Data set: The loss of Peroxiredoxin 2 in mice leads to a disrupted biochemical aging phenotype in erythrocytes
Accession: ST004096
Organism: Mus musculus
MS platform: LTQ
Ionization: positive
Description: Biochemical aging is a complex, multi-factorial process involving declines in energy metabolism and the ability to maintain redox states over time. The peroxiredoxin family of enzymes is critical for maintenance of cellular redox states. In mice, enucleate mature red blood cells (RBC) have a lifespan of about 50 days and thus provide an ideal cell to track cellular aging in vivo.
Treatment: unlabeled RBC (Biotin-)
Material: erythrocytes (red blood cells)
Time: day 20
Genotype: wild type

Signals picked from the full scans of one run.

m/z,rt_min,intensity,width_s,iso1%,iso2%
556.2,5.93,7.5e3,5,-,-
547.8,5.93,2.8e4,2,-,-
187.1,5.93,2.0e4,9,-,-
218.1,5.93,1.8e4,6,-,-
327.3,5.93,1.4e4,8,-,-
548.4,5.93,1.2e4,4,-,-
438.4,5.93,9.0e3,8,-,-
817.4,5.93,8.5e3,2,-,-
872.6,5.93,7.6e3,2,-,-
552.4,5.93,6.8e3,3,-,-
780.6,5.94,2.0e4,3,-,-
940.9,5.94,1.1e4,2,-,-
718.2,5.94,9.6e3,2,-,-
724.8,5.94,9.0e3,2,-,-
670.5,5.94,8.5e3,4,-,-
149.1,5.95,3.4e4,13,-,-
781.6,5.95,2.5e4,7,-,-
955.6,5.95,2.1e4,9,-,-
643.2,5.95,1.9e4,5,-,-
824.2,5.95,1.3e4,3,-,-
245.3,5.95,1.2e4,3,-,-
861.1,5.95,6.4e3,3,-,-
843.8,5.95,2.0e4,5,-,-
723.7,5.95,1.0e4,7,-,-
857.2,5.95,9.8e3,4,-,-
342.4,5.95,9.0e3,3,-,-
370.3,5.95,6.0e3,3,-,-
384.2,5.97,4.6e4,2,-,-
701.4,5.97,4.3e4,3,48,-
844.4,5.97,4.0e4,3,-,-
843.3,5.97,2.4e4,4,-,-
854.4,5.97,1.3e4,8,-,-
298.5,5.97,1.2e4,2,-,-
861.8,5.97,9.0e3,3,-,-
585.3,5.97,7.9e3,5,-,-
338.4,5.97,6.1e4,2,36,-
731.6,5.97,5.1e4,2,-,-
925.7,5.98,2.8e4,3,-,-
773.5,5.98,1.8e4,2,-,-
663.7,5.98,7.6e3,5,-,-
